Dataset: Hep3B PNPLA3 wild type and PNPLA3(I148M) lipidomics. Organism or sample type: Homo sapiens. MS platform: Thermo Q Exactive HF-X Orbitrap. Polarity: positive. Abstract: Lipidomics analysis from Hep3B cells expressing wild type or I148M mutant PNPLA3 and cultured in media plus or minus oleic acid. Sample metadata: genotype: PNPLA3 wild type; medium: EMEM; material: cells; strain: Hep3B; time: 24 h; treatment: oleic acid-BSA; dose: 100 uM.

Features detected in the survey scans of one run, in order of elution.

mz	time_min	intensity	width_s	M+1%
589.5554	21.41	9.7e5	4	-
234.0971	21.41	8.4e5	12	-
688.6343	21.41	7.6e5	10	-
910.7577	21.41	7.2e5	5	-
760.5836	21.42	1.5e6	26	44
1039.8654	21.42	1.2e6	7	64
864.7998	21.42	1.2e6	5	-
1593.4465	21.42	1.0e6	8	-
948.8580	21.44	7.3e6	5	61
913.7620	21.44	5.1e6	5	59
996.8947	21.44	4.1e6	7	68
746.6583	21.44	3.3e6	15	-
1060.9267	21.44	3.1e6	7	93
1767.6326	21.44	2.7e6	5	131
563.5392	21.44	1.4e6	10	40
885.0822	21.44	1.3e6	5	-
900.6852	21.44	1.3e6	5	-
730.6608	21.44	9.3e5	11	-
452.3943	21.44	9.1e5	11	-
708.6087	21.44	8.4e5	9	-
886.0734	21.44	8.1e5	5	-
211.1328	21.44	7.3e5	11	-
1065.9265	21.44	6.9e5	5	-
231.0933	21.44	6.5e5	12	-
223.2041	21.44	6.4e5	5	-
593.5500	21.45	5.4e6	5	35
836.8056	21.45	4.1e6	5	62
271.1515	21.45	8.8e5	11	-
743.6780	21.45	7.9e5	13	-
871.7726	21.47	5.7e6	4	66
565.5187	21.47	2.1e6	7	46
381.3513	21.47	2.0e6	4	-
1013.8504	21.47	2.0e6	5	-
887.7468	21.47	1.4e6	5	-
1742.6220	21.47	9.9e5	5	-
556.4417	21.47	9.5e5	15	-
680.6357	21.47	7.7e5	6	-
679.6341	21.47	7.1e5	11	-
1291.2030	21.48	4.3e6	4	105
654.6184	21.48	2.3e6	4	-
923.8476	21.48	1.1e6	5	-
1318.2206	21.48	1.1e6	4	-
644.4936	21.48	8.2e5	13	-
1079.9452	21.48	7.0e5	8	-
1381.2488	21.50	4.0e6	4	99
989.8489	21.50	2.9e6	5	-
749.6206	21.50	2.4e6	5	66
702.6507	21.50	2.3e6	60	-
214.4109	21.50	1.5e6	6	-
282.2790	21.50	1.1e6	15	-
338.3416	21.50	1.1e6	13	-
639.5817	21.50	9.2e5	25	-
1834.6807	21.50	8.3e5	4	-
246.2425	21.50	8.1e5	3	-
979.8087	21.51	7.0e6	5	88
950.2557	21.51	3.7e6	5	-
967.6201	21.51	3.5e6	5	-
951.2463	21.51	2.7e6	6	-
771.6763	21.51	1.0e6	5	-
1000.9255	21.53	5.8e6	5	54
1925.7399	21.53	3.3e6	6	94
274.2738	21.53	2.7e6	26	-
239.7225	21.53	2.1e6	5	-
959.4391	21.53	2.0e6	4	-
999.9085	21.54	3.3e6	6	-
960.0297	21.54	2.4e6	4	-
239.7149	21.54	2.2e6	6	-
1904.6939	21.54	2.0e6	5	180
968.6382	21.54	2.0e6	6	-
998.9043	21.54	1.8e6	10	-
239.9660	21.54	1.7e6	5	-
701.6543	21.54	1.4e6	8	-
239.9730	21.54	1.3e6	5	-
632.5690	21.56	4.4e6	8	-
214.4145	21.56	4.0e6	10	-
1878.6720	21.56	3.1e6	3	111
713.6554	21.56	1.0e6	19	-
205.2958	21.57	1.3e6	4	-
233.4688	21.57	1.3e6	7	-
953.7936	21.59	5.0e6	8	67
1852.6640	21.59	2.4e6	4	161
233.2114	21.59	1.9e6	7	-
233.2184	21.59	1.7e6	9	-
205.4071	21.59	1.6e6	4	-
512.4158	21.59	1.2e6	14	-
205.4123	21.59	1.2e6	3	-
702.5354	21.59	1.2e6	8	-
703.6540	21.59	8.8e5	26	-
974.9096	21.60	5.3e6	6	60
924.5966	21.60	3.8e6	5	-
941.2434	21.60	3.8e6	6	-
687.6307	21.60	3.4e6	33	42
925.5832	21.60	2.5e6	7	-
942.2623	21.60	2.2e6	7	-
233.4623	21.60	1.2e6	7	-
214.4100	21.60	1.1e6	6	-
876.8015	21.62	5.4e6	4	63
902.8180	21.62	4.4e6	4	78
684.6111	21.62	2.1e6	29	-
879.8196	21.62	1.7e6	4	-
202.6280	21.62	1.0e6	3	-
665.5982	21.63	4.5e6	29	-
956.8639	21.63	2.9e6	5	-
1826.6283	21.63	2.7e6	4	149
658.5952	21.63	1.8e6	30	-
226.9585	21.63	1.3e6	5	-
226.7142	21.63	1.2e6	6	-
717.6129	21.63	1.2e6	18	-
226.9648	21.63	9.2e5	5	-
943.2779	21.63	8.4e5	3	-
682.6533	21.65	7.1e6	33	-
927.7769	21.65	6.6e6	6	66
898.9271	21.65	5.0e6	6	-
914.8824	21.65	4.9e6	5	61
1800.6188	21.65	2.8e6	4	138
666.6580	21.65	2.2e6	28	-
226.7076	21.65	1.5e6	6	-
900.9001	21.65	1.0e6	4	-
578.5220	21.66	4.8e6	4	-
699.6026	21.66	3.3e6	54	-
949.8961	21.66	2.5e6	5	-
967.8791	21.66	1.9e6	29	-
584.4730	21.66	1.2e6	8	-
384.3257	21.66	1.1e6	22	-
686.6575	21.66	6.6e5	4	-
1036.9252	21.68	8.0e6	5	69
666.6001	21.68	2.3e6	19	-
282.2788	21.68	1.2e6	11	-
628.4999	21.68	1.0e6	5	-
352.2455	21.68	6.3e5	4	-
937.8636	21.69	4.4e6	4	-
901.7626	21.69	3.9e6	4	57
551.5033	21.69	3.3e6	5	-
873.2382	21.69	1.9e6	4	-
1000.9119	21.69	1.3e6	13	-
391.2837	21.69	9.9e5	5	-
921.8671	21.71	6.1e6	5	-
1538.4769	21.71	4.9e6	4	-
663.6083	21.71	2.5e6	4	-
758.6815	21.72	2.9e6	5	-
680.6341	21.72	2.6e6	5	-
1331.2306	21.72	2.2e6	5	120
1353.2963	21.72	1.4e6	8	88
674.6711	21.74	4.8e6	4	-
367.2861	21.74	4.8e6	8	-
371.4335	21.74	4.6e6	8	-
759.6727	21.74	2.3e6	207	66
368.2802	21.74	1.4e6	7	-
273.2574	21.75	6.9e6	6	20
1309.2513	21.75	6.2e6	5	107
201.1637	21.75	6.0e6	6	20
299.2732	21.75	3.2e6	6	-
205.1950	21.75	2.6e6	6	-
221.2263	21.75	2.1e6	6	-
219.7605	21.75	2.1e6	4	-
219.8722	21.75	1.7e6	5	-
241.1948	21.75	1.5e6	5	-
271.2416	21.75	1.3e6	5	-
247.2419	21.77	7.0e6	6	17
233.2263	21.77	6.3e6	6	22
203.1794	21.77	5.9e6	6	16
217.1951	21.77	5.0e6	6	18
219.2107	21.77	5.0e6	6	22
245.2262	21.77	4.4e6	6	27
313.2886	21.77	4.2e6	6	22
261.2574	21.77	3.8e6	6	-
285.2574	21.77	2.5e6	6	-
327.3043	21.77	2.3e6	6	-
255.2105	21.77	2.3e6	6	-
386.3776	21.77	2.2e6	6	-
235.2419	21.77	1.9e6	6	-
737.6965	21.77	1.5e6	7	-
219.6492	21.77	1.3e6	5	-
219.7666	21.77	1.3e6	5	-
302.7921	21.77	1.2e6	21	-
218.9777	21.78	3.3e6	5	-
219.0893	21.78	2.2e6	4	-
218.8663	21.78	2.2e6	5	59
219.0958	21.78	1.4e6	4	-
330.0536	21.78	1.2e6	4	-
651.6071	21.80	3.0e6	6	55
207.2106	21.80	1.6e6	7	-
372.4463	21.80	1.3e6	7	-
1305.3446	21.80	1.3e6	4	-
249.2576	21.80	1.2e6	6	-
231.2106	21.80	1.0e6	7	-
663.6392	21.80	7.9e5	13	-
1345.2501	21.81	7.0e6	6	112
1324.1824	21.81	3.7e6	7	109
673.5888	21.81	2.5e6	7	59
724.6594	21.81	1.2e6	5	-
496.4206	21.81	1.1e6	63	-
694.6498	21.83	6.6e6	6	66
951.8349	21.83	1.2e6	6	-
282.2791	21.83	8.4e5	7	-
1006.8591	21.83	7.3e5	6	-
720.6650	21.84	7.9e6	4	53
1062.9418	21.84	7.7e6	4	80
1333.2497	21.84	7.2e6	4	83
663.4536	21.84	4.4e6	18	41
998.9113	21.84	3.3e6	5	-
925.8194	21.84	1.2e6	4	66
707.6059	21.84	1.1e6	12	-
877.8036	21.84	1.1e6	4	-
725.6093	21.84	8.0e5	7	-
1340.2950	21.84	7.5e5	4	96
1036.9252	21.86	6.6e6	7	73
1300.2630	21.86	3.6e6	4	102
1277.1956	21.86	2.0e6	4	-
1398.2847	21.86	1.0e6	4	-
1028.9170	21.86	6.8e5	5	-
1034.9111	21.87	1.8e6	4	102
591.5697	21.87	1.0e6	5	-
1313.1939	21.87	9.2e5	4	-
285.2422	21.87	8.0e5	4	-
1024.9272	21.87	6.6e5	4	-
301.2888	21.89	4.6e6	5	25
1897.7450	21.89	4.4e6	4	72
1290.2096	21.89	3.6e6	4	104
1272.1546	21.89	2.7e6	4	107
210.3060	21.89	2.7e6	4	-
210.4176	21.89	2.1e6	4	-
680.4800	21.89	1.9e6	23	-
210.1946	21.89	1.9e6	4	-
993.9365	21.89	1.9e6	4	83
864.8385	21.89	1.7e6	6	67
1033.9674	21.89	1.6e6	5	-
730.6600	21.89	1.2e6	20	-
723.5112	21.89	1.2e6	7	-
1937.7792	21.89	1.1e6	4	-
1349.2711	21.89	8.5e5	14	-
210.4236	21.89	7.9e5	4	-
738.6995	21.89	6.0e5	5	-
751.6373	21.90	2.3e6	4	45
1411.2980	21.90	1.3e6	4	125
556.4418	21.90	9.8e5	201	-
565.5661	21.90	8.9e5	8	-
1611.4978	21.92	3.1e6	4	107
420.3185	21.92	1.3e6	14	-
851.7885	21.92	7.9e5	22	-
603.5342	21.93	7.8e6	5	40
1007.8410	21.93	6.1e6	5	72
977.9117	21.93	4.6e6	4	72
997.0523	21.93	3.1e6	4	-
1027.9373	21.93	2.3e6	5	-
246.7227	21.93	1.8e6	5	-
1026.9417	21.93	1.5e6	6	-
246.7304	21.93	1.4e6	5	-
246.9737	21.93	1.2e6	5	-
717.6138	21.93	9.8e5	23	-
408.3684	21.93	7.1e5	180	-
657.5929	21.95	3.7e6	192	-
214.4135	21.95	3.0e6	10	-
1028.9581	21.95	2.9e6	5	75
969.8875	21.95	1.6e6	7	-
246.9809	21.95	1.1e6	5	-
701.5831	21.95	9.6e5	5	-
739.7036	21.95	9.3e5	20	-
577.5186	21.96	8.1e6	5	37
876.7995	21.96	3.6e6	6	-
902.8143	21.96	3.6e6	4	-
850.7866	21.96	2.1e6	7	-
904.8281	21.96	1.9e6	5	-
659.5986	21.96	1.6e6	8	-
1625.5124	21.96	1.5e6	4	127
878.8113	21.96	1.5e6	12	-
962.0459	21.96	1.4e6	4	-
240.4769	21.96	8.1e5	6	-
218.2114	21.96	7.5e5	42	-
981.8235	21.98	6.3e6	6	74
952.2462	21.98	4.1e6	4	65
969.6596	21.98	4.0e6	5	-
970.6781	21.98	2.8e6	4	-
1909.7149	21.98	2.2e6	4	-
240.2189	21.98	1.3e6	6	-
240.2263	21.98	1.3e6	5	-
394.3525	21.98	1.0e6	44	-
1062.9503	21.98	9.9e5	10	-
639.5818	21.98	9.0e5	26	-
290.2686	21.98	8.2e5	15	-
211.6361	21.98	8.0e5	4	-
1877.7422	21.99	3.9e6	7	143
1335.2653	21.99	1.7e6	4	97
1599.4954	21.99	1.3e6	4	102
371.3673	21.99	1.2e6	4	-
512.3007	21.99	7.9e5	53	-
998.9085	21.99	7.6e5	6	-
1005.8573	21.99	7.4e5	6	-
1321.2497	22.01	2.6e6	5	100
1296.2378	22.01	2.2e6	4	-
551.5029	22.01	2.0e6	4	44
633.5816	22.01	1.7e6	6	-
658.5963	22.01	1.5e6	192	-
384.3257	22.01	1.1e6	191	-
397.3826	22.01	1.1e6	4	-
644.4944	22.01	9.5e5	182	-
683.6085	22.02	4.3e6	192	49
700.6069	22.02	1.5e6	223	-
713.6546	22.02	1.3e6	16	-
726.6911	22.02	1.1e6	36	-
746.5631	22.02	8.9e5	157	-
688.5208	22.02	7.2e5	183	-
1605.4571	22.02	6.1e5	4	-
1068.9511	22.02	5.8e5	7	-
658.5102	22.03	1.2e6	206	-
565.5667	22.03	9.0e5	179	56
1715.5594	22.03	8.4e5	4	135
1438.3151	22.03	8.3e5	4	-
777.6520	22.03	6.3e5	4	-
719.6494	22.05	1.2e6	188	-
935.9718	22.05	9.5e5	4	-
584.4733	22.05	9.5e5	192	-
743.6778	22.05	7.8e5	89	-
468.3896	22.05	7.5e5	118	-
1690.5496	22.05	7.5e5	4	80
1053.9303	22.05	7.0e5	11	59
708.6087	22.05	6.3e5	33	-
852.7988	22.05	6.0e5	16	-
990.9056	22.06	6.6e6	7	64
665.5983	22.06	4.0e6	186	-
798.7118	22.06	3.9e6	5	62
955.8089	22.06	3.9e6	7	62
665.6550	22.06	3.8e6	192	-
1851.7270	22.06	2.0e6	5	135
926.5804	22.06	1.4e6	4	-
935.7725	22.06	1.3e6	7	-
540.4473	22.06	9.9e5	192	-
927.5694	22.06	9.3e5	7	-
760.6956	22.06	9.1e5	7	63
935.7940	22.06	8.2e5	4	-
725.6081	22.06	7.3e5	22	-
1881.7505	22.06	6.3e5	5	-
233.7156	22.06	6.1e5	6	-
1038.9414	22.08	4.7e6	8	77
635.5972	22.08	3.6e6	6	44
667.6133	22.08	3.6e6	192	-
1064.9577	22.08	3.4e6	8	84
943.2937	22.08	1.3e6	7	64
607.5660	22.08	1.3e6	6	58
690.6471	22.08	6.2e5	8	-
549.4874	22.09	1.1e6	5	-
579.5343	22.09	1.0e6	5	-
575.5035	22.09	8.6e5	5	-
1825.7096	22.09	8.1e5	4	162
1041.9442	22.09	6.4e5	10	-
913.8195	22.11	5.8e6	5	67
929.7927	22.11	1.4e6	5	65
966.9005	22.11	6.1e5	7	-
1005.8833	22.12	3.7e6	5	66
1027.9425	22.12	2.1e6	5	77
1056.9515	22.12	1.6e6	5	77
1021.8565	22.12	9.9e5	5	63
211.1328	22.12	7.9e5	18	-
1024.9263	22.12	6.6e5	14	-
1295.2344	22.14	2.2e6	4	94
663.6375	22.14	9.8e5	17	50
979.8663	22.15	3.8e6	8	85
1030.9366	22.15	2.3e6	6	59
1026.9416	22.15	1.5e6	8	-
995.8403	22.15	1.0e6	7	91
656.6337	22.15	6.0e5	4	-
722.6809	22.17	1.7e6	5	-
1362.2851	22.17	1.6e6	4	-
968.8865	22.17	1.3e6	27	-
1361.2807	22.17	1.2e6	4	-
1090.9738	22.20	3.4e6	5	91
953.8508	22.20	1.3e6	10	-
675.6273	22.22	9.4e5	10	45
918.8840	22.25	2.6e6	7	62
273.1847	22.25	9.2e5	24	30
954.8544	22.25	8.9e5	9	39
745.6565	22.26	7.1e6	205	54
1047.9827	22.26	4.3e6	5	80
1380.2474	22.26	3.5e6	5	110
1349.2807	22.26	2.6e6	5	102
243.2108	22.26	2.3e6	5	18
1358.2685	22.26	2.2e6	5	103
257.2262	22.26	2.1e6	5	-
215.1795	22.26	1.5e6	5	-
391.2838	22.26	1.5e6	25	28
752.6914	22.26	1.4e6	5	64
259.2419	22.26	1.4e6	5	-
247.2419	22.26	1.2e6	5	-
229.1952	22.26	1.1e6	5	-
679.6352	22.26	1.0e6	12	54
273.2574	22.26	9.8e5	4	-
233.2262	22.26	9.5e5	5	-
723.5109	22.26	8.9e5	28	63
201.1637	22.26	8.0e5	5	-
217.1950	22.26	8.0e5	4	-
1397.2292	22.26	7.5e5	4	-
203.1794	22.26	7.4e5	5	-
403.2325	22.26	5.8e5	31	-
619.6015	22.28	1.9e6	6	44
723.6777	22.28	1.7e6	6	41
287.2731	22.28	1.3e6	5	-
219.2105	22.28	7.9e5	4	-
1063.9436	22.28	7.7e5	5	-
1028.9135	22.28	7.1e5	7	-
1627.5274	22.28	6.8e5	4	94
